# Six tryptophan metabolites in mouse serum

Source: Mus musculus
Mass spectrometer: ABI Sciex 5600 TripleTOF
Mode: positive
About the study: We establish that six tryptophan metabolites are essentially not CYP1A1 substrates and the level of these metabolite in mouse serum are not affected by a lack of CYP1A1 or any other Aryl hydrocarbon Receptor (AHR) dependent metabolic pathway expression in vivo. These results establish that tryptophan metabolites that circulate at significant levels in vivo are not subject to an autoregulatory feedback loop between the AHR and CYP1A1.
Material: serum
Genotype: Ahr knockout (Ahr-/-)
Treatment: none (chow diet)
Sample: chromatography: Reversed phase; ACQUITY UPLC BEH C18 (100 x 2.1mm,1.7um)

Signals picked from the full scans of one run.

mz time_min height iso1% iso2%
846.530 18.91 7.7e2 - -
502.327 18.91 6.8e2 - -
809.517 18.91 5.3e2 - -
411.264 18.91 4.0e2 - -
617.516 18.91 3.5e2 - -
716.558 18.95 1.4e3 - -
789.533 18.95 1.2e3 - -
778.048 18.95 1.2e3 - -
815.563 18.95 1.1e3 - -
430.374 18.95 1.0e3 - -
804.598 18.95 8.7e2 - -
408.249 18.95 8.7e2 - -
824.659 18.95 8.0e2 - -
892.870 18.95 7.1e2 - -
402.306 18.95 6.2e2 - -
798.526 18.95 5.9e2 - -
757.622 18.95 5.6e2 - -
98.960 18.95 5.5e2 - -
769.558 18.95 5.2e2 - -
803.055 18.95 5.0e2 - -
894.604 18.95 4.7e2 - -
390.772 18.95 4.7e2 - -
379.282 18.99 1.4e3 - -
815.641 18.99 1.3e3 - -
265.252 18.99 1.0e3 - -
815.543 18.99 1.0e3 - -
786.526 18.99 9.5e2 - -
868.520 18.99 9.0e2 - -
826.590 18.99 8.8e2 - -
387.162 18.99 8.0e2 - -
845.522 18.99 7.4e2 - -
436.269 18.99 5.6e2 - -
904.480 18.99 5.5e2 - -
794.065 19.04 1.4e3 - -
801.541 19.04 1.3e3 95 -
729.589 19.04 1.2e3 - -
816.545 19.04 1.2e3 - -
407.344 19.04 1.1e3 62 -
788.544 19.04 1.0e3 - -
621.300 19.04 9.4e2 - -
850.568 19.04 9.1e2 - -
778.066 19.04 7.6e2 - -
399.770 19.04 7.1e2 - -
748.521 19.04 6.3e2 - -
701.559 19.04 5.5e2 - -
599.508 19.04 4.9e2 - -
818.057 19.08 1.1e3 - -
891.807 19.08 1.1e3 - -
884.530 19.08 7.7e2 - -
414.775 19.08 6.5e2 - -
226.179 19.08 4.0e2 - -
781.049 19.12 1.3e3 - -
603.290 19.12 1.1e3 60 29
805.622 19.12 1.0e3 - -
643.283 19.12 9.6e2 - -
757.162 19.12 9.2e2 - -
838.505 19.12 8.2e2 - -
423.767 19.12 8.0e2 - -
431.251 19.12 7.4e2 - -
269.245 19.12 4.8e2 - -
881.475 19.17 1.0e3 - -
496.336 19.17 6.0e2 - -
687.547 19.17 5.5e2 - -
793.046 19.17 4.4e2 - -
639.496 19.17 2.7e2 - -
217.106 19.21 2.7e2 - -
579.290 19.21 2.6e2 - -
243.883 19.30 2.5e2 - -
393.295 19.30 2.0e2 - -
161.095 19.30 1.6e2 - -
144.982 19.34 1.6e2 - -
245.881 19.34 1.3e2 - -
354.836 19.34 1.2e2 - -
61.039 19.43 2.1e2 - -
55.009 19.43 1.8e2 - -
290.858 19.47 2.3e2 - -
353.834 19.47 2.2e2 - -
212.881 19.51 4.0e2 - -
253.907 19.51 3.0e2 - -
312.807 19.51 2.1e2 - -
331.883 19.51 2.1e2 - -
239.889 19.51 1.5e2 - -
254.909 19.51 1.4e2 - -
286.881 19.51 1.1e2 - -
368.840 19.51 1.0e2 - -
425.764 19.51 8.4e1 - -
189.865 19.51 7.3e1 - -
370.836 19.56 4.3e2 - -
371.835 19.56 1.4e2 - -
285.824 19.56 1.4e2 - -
348.783 19.60 1.1e2 - -
158.462 19.60 1.1e2 - -
366.788 19.60 8.1e1 - -
209.941 19.64 1.3e2 - -
188.938 19.64 6.8e1 - -
479.714 19.68 2.2e2 - -
184.960 19.68 1.2e2 - -
208.419 19.68 1.2e2 - -
149.955 19.73 2.4e2 - -
434.711 19.73 1.9e2 - -
263.862 19.77 2.8e2 - -
435.717 19.77 2.3e2 - -
132.963 19.77 1.6e2 - -
451.718 19.77 1.1e2 - -
276.893 19.81 2.9e2 - -
318.789 19.81 1.3e2 - -
99.935 19.81 8.4e1 - -
